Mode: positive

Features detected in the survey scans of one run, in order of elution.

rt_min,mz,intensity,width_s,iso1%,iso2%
15.60,146.982,3.0e1,9,-,-
15.60,556.576,1.6e1,3,-,-
15.60,256.914,1.3e1,6,-,-
15.60,215.129,1.2e1,3,-,-
15.61,100.015,3.5e1,17,-,-
15.61,145.958,3.1e1,6,-,-
15.61,560.523,2.9e1,7,-,-
15.61,525.522,2.5e1,14,-,-
15.61,224.990,1.2e1,3,-,-
15.61,217.109,6.1e0,3,-,-
15.62,522.507,4.3e1,7,-,-
15.62,508.488,3.3e1,11,-,-
15.62,546.511,2.7e1,7,-,-
15.62,512.526,2.2e1,5,-,-
15.63,453.791,2.0e1,14,-,-
15.63,528.559,1.9e1,5,-,-
15.63,533.489,1.9e1,3,-,-
15.63,732.699,1.5e1,4,-,-
15.63,584.613,1.4e1,4,-,-
15.64,604.585,4.2e1,6,-,-
15.64,535.521,1.9e1,4,-,-
15.64,286.913,9.1e0,4,-,-
15.64,597.620,1.9e1,4,-,-
15.64,730.735,1.3e1,5,-,-
15.64,154.970,6.8e0,5,-,-
15.65,664.680,2.9e1,9,-,-
15.65,658.627,2.7e1,5,-,-
15.65,586.539,2.1e1,5,-,-
15.65,136.022,6.1e0,4,-,-
15.66,138.982,2.3e1,6,-,-
15.66,603.567,2.0e1,3,-,-
15.66,497.480,1.6e1,5,-,-
15.66,513.516,1.3e1,6,-,-
15.66,170.094,8.1e0,5,-,-
15.67,590.562,3.8e1,3,-,-
15.67,634.617,3.7e1,8,-,-
15.67,223.994,3.1e1,3,-,-
15.67,674.655,2.6e1,6,-,-
15.67,635.630,2.4e1,9,-,-
15.67,677.675,1.8e1,5,-,-
15.68,608.622,4.2e1,6,-,-
15.68,579.565,2.8e1,4,-,-
15.68,494.471,2.1e1,7,-,-
15.68,157.087,1.3e1,10,-,-
15.69,636.652,3.8e1,6,-,-
15.69,574.536,3.5e1,9,-,-
15.69,577.552,2.7e1,12,-,-
15.69,429.415,1.6e1,3,-,-
15.69,570.472,1.6e1,4,-,-
15.69,716.662,1.2e1,4,-,-
15.69,117.958,1.1e1,6,-,-
15.69,741.682,7.1e0,5,-,-
15.69,602.566,3.1e1,17,-,-
15.69,496.498,2.6e1,6,-,-
15.69,138.985,1.6e1,5,-,-
15.70,563.538,2.4e1,5,-,-
15.70,609.630,2.4e1,6,-,-
15.70,642.586,1.9e1,6,-,-
15.70,149.025,1.0e1,5,-,-
15.70,733.705,7.1e0,4,-,-
15.71,588.558,3.1e1,5,-,-
15.71,842.527,3.1e1,5,-,-
15.71,621.615,2.6e1,10,-,-
15.71,507.272,7.1e0,9,-,-
15.71,124.086,6.1e0,6,-,-
15.72,548.517,3.7e1,2,-,-
15.72,646.628,3.4e1,5,-,-
15.72,786.527,3.3e1,2,-,-
15.72,651.653,2.8e1,10,-,-
15.72,551.537,2.5e1,6,-,-
15.72,541.552,1.9e1,3,-,-
15.72,453.783,1.6e1,4,-,-
15.73,605.581,3.4e1,5,-,-
15.73,520.490,2.9e1,3,-,-
15.73,572.521,2.6e1,5,-,-
15.73,647.636,2.4e1,4,-,-
15.73,656.608,2.1e1,4,-,-
15.73,549.531,1.9e1,5,-,-
15.73,615.558,1.8e1,6,-,-
15.73,519.472,1.1e1,3,-,-
15.74,146.987,3.2e1,10,-,-
15.74,534.505,3.2e1,13,-,-
15.74,690.669,2.8e1,3,-,-
15.74,591.569,2.7e1,4,-,-
15.74,619.608,2.5e1,3,-,-
15.74,649.644,2.0e1,8,-,-
15.74,140.964,1.4e1,4,-,-
15.74,102.098,1.2e1,4,-,-
15.74,241.889,1.2e1,7,-,-
15.74,171.154,1.0e1,3,-,-
15.74,493.456,9.1e0,4,-,-
15.75,558.504,2.6e1,5,-,-
15.75,568.458,1.6e1,4,-,-
15.75,526.423,8.3e0,4,-,-
15.75,540.546,4.0e1,9,-,-
15.75,660.647,3.8e1,6,-,-
15.75,581.571,3.3e1,4,-,-
15.75,927.227,2.8e1,6,-,-
15.75,555.569,2.6e1,5,-,-
15.75,677.664,2.1e1,7,-,-
15.75,136.021,9.1e0,5,-,-
15.76,498.497,2.4e1,10,-,-
15.76,927.246,2.2e1,7,-,-
15.76,711.656,1.6e1,4,-,-
15.76,105.956,9.1e0,13,-,-
15.77,586.528,2.7e1,6,-,-
15.77,609.612,2.4e1,6,-,-
15.77,611.632,2.2e1,3,-,-
15.77,494.474,2.0e1,4,-,-
15.77,601.552,1.7e1,3,-,-
15.77,497.484,1.6e1,5,-,-
15.77,125.978,6.1e0,4,-,-
15.78,534.514,3.0e1,4,-,-
15.78,692.706,2.7e1,6,-,-
15.78,339.347,2.6e1,3,-,-
15.78,672.632,2.4e1,8,-,-
15.78,629.591,2.0e1,4,-,-
15.78,528.540,1.7e1,5,-,-
15.79,588.549,4.1e1,12,-,-
15.79,512.521,3.1e1,9,-,-
15.79,623.613,3.0e1,8,-,-
15.79,667.703,1.5e1,5,-,-
15.79,100.957,1.0e1,4,-,-
15.80,574.526,3.9e1,4,54,-
15.80,591.558,2.9e1,3,-,-
15.80,644.613,2.8e1,4,-,-
15.80,484.497,1.6e1,4,-,-
15.80,696.652,1.6e1,5,-,-
15.80,630.590,3.4e1,6,-,-
15.80,101.012,2.0e1,6,-,-
15.80,527.525,1.6e1,7,-,-
15.80,598.525,1.6e1,5,-,-
15.80,100.964,9.5e0,6,-,-
15.81,522.505,4.1e1,16,-,-
15.81,688.672,2.7e1,14,-,-
15.81,633.620,2.2e1,9,-,-
15.81,110.020,1.7e1,13,-,-
15.81,241.896,1.3e1,6,-,-
15.82,638.658,4.3e1,9,-,-
15.82,670.635,2.3e1,12,-,-
15.82,629.567,1.4e1,5,-,-
15.83,607.598,4.1e1,6,-,-
15.83,595.606,2.8e1,4,-,-
15.83,498.508,2.7e1,4,-,-
15.83,647.626,2.0e1,5,-,-
15.83,643.589,1.7e1,3,-,-
15.83,587.543,1.5e1,6,-,-
15.83,137.963,1.0e1,5,-,-
15.84,648.646,3.8e1,5,-,-
15.84,636.636,3.6e1,4,-,-
15.84,678.690,2.0e1,3,-,-
15.84,689.667,1.9e1,3,-,-
15.85,602.563,4.3e1,4,-,-
15.85,563.538,2.5e1,7,-,-
15.85,525.524,2.2e1,4,-,-
15.85,639.670,2.0e1,4,-,-
15.85,165.998,1.6e1,8,-,-
15.85,530.482,1.5e1,8,-,-
15.85,708.735,1.4e1,3,-,-
15.85,244.887,1.0e1,5,-,-
15.86,616.587,3.9e1,9,-,-
15.86,498.514,3.0e1,4,-,-
15.86,565.554,3.0e1,5,-,-
15.86,600.548,2.7e1,7,-,-
15.86,647.645,2.5e1,3,-,-
15.86,542.560,2.4e1,4,-,-
15.86,569.589,2.3e1,5,-,-
15.86,531.449,1.6e1,5,-,-
15.86,730.723,1.4e1,4,-,-
15.86,114.020,9.4e0,9,-,-
15.87,632.606,4.2e1,9,-,-
15.87,588.555,3.6e1,6,-,-
15.87,186.987,2.5e1,11,-,-
15.87,182.195,1.9e1,5,-,-
15.87,535.500,1.8e1,4,-,-
15.87,625.640,1.6e1,4,-,-
15.87,699.640,1.6e1,5,-,-
15.87,547.503,1.5e1,6,-,-
15.88,603.556,2.5e1,9,-,-
15.88,101.010,1.5e1,10,-,-
15.88,115.972,1.3e1,6,-,-
15.88,393.308,1.2e1,4,-,-
15.89,546.508,2.5e1,8,-,-
15.89,671.626,1.3e1,5,-,-
15.90,605.583,3.9e1,6,-,-
15.90,662.653,3.2e1,10,-,-
15.90,673.642,1.8e1,6,-,-
15.90,241.882,1.3e1,6,-,-
15.91,223.994,3.7e1,8,-,-
15.91,692.686,2.5e1,4,-,-
15.91,927.258,1.8e1,5,-,-
15.91,599.537,1.7e1,3,-,-
15.91,528.554,1.6e1,4,-,-
15.91,507.484,1.4e1,9,-,-
15.91,575.420,9.1e0,4,-,-
15.91,113.969,9.1e0,5,-,-
15.91,548.521,4.1e1,9,-,-
15.91,616.579,4.1e1,4,-,-
15.91,593.589,3.2e1,3,-,-
15.91,631.597,2.7e1,4,-,-
15.91,609.614,2.7e1,5,-,-
15.91,675.652,2.4e1,4,-,-
15.91,656.615,2.3e1,3,-,-
15.91,706.702,2.2e1,8,-,-
15.91,384.352,2.1e1,4,-,-
15.92,596.603,4.1e1,3,-,-
15.92,551.542,3.2e1,10,-,-
15.92,560.526,2.8e1,8,40,-
15.92,643.612,2.2e1,3,-,-
15.92,555.563,2.2e1,8,-,-
15.92,570.472,1.8e1,3,-,-
15.92,492.465,6.8e0,5,-,-
15.93,572.512,2.4e1,4,-,-
15.93,665.682,2.3e1,5,-,-
15.93,637.646,2.3e1,3,-,-
15.93,535.514,2.3e1,8,-,-
15.93,513.511,9.1e0,5,-,-
15.93,100.959,6.3e0,5,-,-
15.94,604.589,4.2e1,3,-,-
15.94,662.674,3.3e1,6,-,-
15.94,640.600,3.0e1,5,-,-
15.94,534.494,2.9e1,5,-,-
15.94,715.186,2.3e1,5,-,-
15.94,705.691,1.5e1,4,-,-
15.94,136.024,1.5e1,8,-,-
15.94,683.630,1.4e1,8,-,-
15.94,490.436,1.0e1,4,-,-
15.95,510.506,3.3e1,6,-,-
15.95,563.534,3.0e1,15,-,-
15.95,569.591,2.4e1,8,-,-
15.95,686.642,2.4e1,2,-,-
15.95,470.463,1.4e1,9,-,-
15.95,493.457,1.0e1,4,-,-
15.96,574.538,4.2e1,5,-,-
15.96,660.648,3.7e1,8,-,-
15.96,645.621,2.2e1,6,-,-
15.96,533.490,1.5e1,5,-,-
15.96,527.539,1.4e1,3,-,-
15.96,137.970,7.1e0,5,-,-
15.97,562.533,3.8e1,9,-,-
15.97,567.562,3.5e1,8,-,-
15.97,651.659,2.7e1,5,-,-
15.97,603.564,2.6e1,11,-,-
15.97,628.576,2.4e1,8,-,-
15.97,511.502,1.6e1,6,-,-
15.97,517.451,9.1e0,4,-,-
15.97,146.985,3.5e1,16,-,-
15.97,688.669,2.8e1,3,-,-
15.97,508.478,2.8e1,4,-,-
15.97,494.473,2.3e1,9,-,-
15.97,110.019,1.8e1,7,-,-
15.97,516.451,1.4e1,4,-,-
15.97,454.443,9.1e0,5,-,-
15.98,182.195,2.1e1,2,-,-
15.98,726.679,1.8e1,18,-,-
15.98,542.544,1.6e1,4,-,-
15.99,664.659,4.1e1,5,-,-
15.99,565.556,3.3e1,6,-,-
15.99,663.656,2.7e1,9,-,-
15.99,413.281,1.8e1,5,-,-
15.99,113.964,8.1e0,3,-,-
16.00,619.615,3.1e1,4,-,-
16.00,103.962,2.6e1,3,-,-
16.00,702.673,2.3e1,4,-,-
16.01,512.527,3.1e1,8,-,-
16.01,553.548,2.7e1,5,-,-
16.01,598.619,2.3e1,7,-,-
16.01,675.671,1.6e1,8,-,-
16.01,528.549,1.5e1,5,-,-
16.01,747.737,1.1e1,7,-,-
16.01,502.421,1.0e1,6,-,-
16.02,143.965,3.9e1,12,-,-
16.02,312.320,2.3e1,3,-,-
16.02,643.600,2.1e1,7,-,-
16.02,927.237,2.0e1,10,63,-
16.02,573.515,1.7e1,6,-,-
16.02,138.979,1.3e1,4,-,-
16.02,149.936,7.1e0,7,-,-
16.02,624.639,4.0e1,3,-,-
16.02,674.659,3.9e1,18,-,-
16.02,522.505,3.5e1,6,-,-
16.02,534.501,3.4e1,9,-,-
16.02,514.543,2.6e1,5,-,-
16.02,525.519,2.6e1,9,-,-
16.02,523.506,2.2e1,5,-,-
16.02,927.256,1.8e1,4,-,-
16.02,671.622,1.6e1,6,-,-
16.02,245.888,1.6e1,6,-,-
16.02,641.589,1.6e1,4,-,-
16.02,217.122,1.4e1,4,-,-
16.02,149.022,1.0e1,2,-,-
16.02,740.734,7.5e0,4,-,-
16.03,526.540,3.3e1,4,44,-
16.03,637.646,3.1e1,6,-,-
16.03,100.077,9.1e0,6,-,-
16.04,141.961,2.9e1,8,-,-
16.04,647.631,2.8e1,6,-,-
16.04,583.601,2.0e1,5,-,-
16.04,715.199,1.5e1,5,-,-
16.04,503.415,5.1e0,6,-,-
16.05,577.551,3.4e1,10,-,-
16.05,498.507,2.1e1,8,-,-
16.06,630.587,4.1e1,5,-,-
16.06,644.614,3.5e1,7,-,-
16.06,182.972,3.5e1,4,-,-
16.06,567.564,3.4e1,3,-,-
16.06,508.488,2.6e1,3,-,-
16.06,569.581,2.3e1,8,-,-
16.06,684.661,2.0e1,5,-,-
16.06,500.519,1.4e1,7,-,-
16.07,536.526,4.2e1,12,-,-
16.07,591.574,3.5e1,8,-,-
16.07,560.514,3.1e1,9,-,-
16.07,589.533,2.6e1,3,-,-
16.07,722.690,1.9e1,5,-,-
16.07,339.349,1.7e1,6,-,-
16.07,696.681,1.4e1,6,-,-
16.07,105.957,1.2e1,18,-,-
16.08,524.520,3.9e1,4,-,-
16.08,686.651,2.3e1,5,-,-
16.08,699.634,1.9e1,6,-,-
16.08,541.548,1.7e1,3,-,-
16.08,621.610,3.8e1,8,-,-
16.08,625.636,2.3e1,7,-,-
16.08,399.311,8.1e0,3,-,-
16.09,603.568,3.2e1,4,-,-
16.09,605.573,3.2e1,8,-,-
16.09,676.656,3.1e1,3,-,-
16.09,633.610,2.9e1,6,-,-
16.09,542.563,2.3e1,8,-,-
16.09,691.679,2.2e1,4,-,-
16.09,113.018,1.8e1,5,-,-
16.09,101.014,1.0e1,5,-,-
16.09,115.965,8.1e0,6,-,-
16.10,650.664,4.3e1,5,-,-
16.10,610.615,4.1e1,3,-,-
16.10,577.541,3.7e1,5,-,-
16.10,631.591,2.9e1,7,-,-
16.10,716.688,1.6e1,5,-,-
16.10,714.670,1.6e1,4,-,-
16.10,468.451,1.2e1,4,-,-
16.10,170.098,1.2e1,8,-,-
16.10,495.457,1.1e1,5,-,-
16.10,490.409,8.1e0,5,-,-
16.11,526.534,3.7e1,6,-,-
16.11,510.500,3.3e1,6,-,-
16.11,677.649,2.2e1,6,-,-
16.11,671.624,1.6e1,4,-,-
16.11,744.722,1.5e1,3,-,-
16.11,100.088,9.1e0,4,-,-
16.12,102.131,3.0e1,14,-,-
16.12,614.562,2.9e1,7,-,-
16.12,560.525,2.8e1,8,-,-
16.12,136.023,2.0e1,3,-,-
16.12,714.701,1.8e1,4,-,-
16.12,721.601,1.6e1,4,-,-
16.12,716.192,1.1e1,4,-,-
16.13,649.628,2.5e1,5,-,-
16.13,498.500,2.5e1,6,-,-
16.13,273.171,2.3e1,8,-,-
16.13,149.028,1.5e1,4,-,-
16.13,470.465,1.1e1,4,-,-
16.13,185.117,7.1e0,6,-,-
16.13,385.339,6.1e0,3,-,-
16.13,243.892,3.2e1,9,-,-
16.13,575.535,2.7e1,4,-,-
16.13,651.651,2.4e1,3,-,-
16.14,139.996,4.1e1,5,-,-
16.14,633.601,3.0e1,5,-,-
16.14,496.489,2.3e1,12,-,-
16.14,190.907,6.1e0,4,-,-
16.15,692.670,2.7e1,5,-,-
16.15,737.695,1.3e1,6,-,-
16.16,567.567,3.7e1,10,-,-
16.16,526.519,3.5e1,7,-,-
16.16,223.994,2.9e1,9,-,-
16.16,661.639,2.8e1,14,-,-
16.16,740.688,1.2e1,3,-,-
16.17,616.577,4.0e1,6,-,-
16.17,602.568,3.9e1,7,-,-
16.17,605.594,3.8e1,3,-,-
16.17,593.573,3.6e1,4,-,-
16.17,319.306,3.5e1,4,-,-
16.17,642.600,2.4e1,16,-,-
16.17,141.958,2.2e1,9,-,-
16.17,245.884,1.6e1,4,-,-
16.17,145.957,1.5e1,4,-,-
16.17,726.703,1.3e1,5,-,-
16.18,660.641,3.9e1,13,-,-
16.18,540.551,3.9e1,11,-,-
16.18,672.639,2.4e1,5,-,-
16.18,706.718,2.4e1,6,-,-
16.18,715.200,2.1e1,4,-,-
16.18,712.670,2.1e1,7,-,-
16.18,703.660,1.9e1,6,-,-
16.18,561.525,1.8e1,8,-,-
16.18,250.191,1.6e1,3,-,-
16.18,142.994,1.6e1,5,-,-
16.18,724.674,1.3e1,9,-,-
16.19,596.612,4.3e1,8,46,-
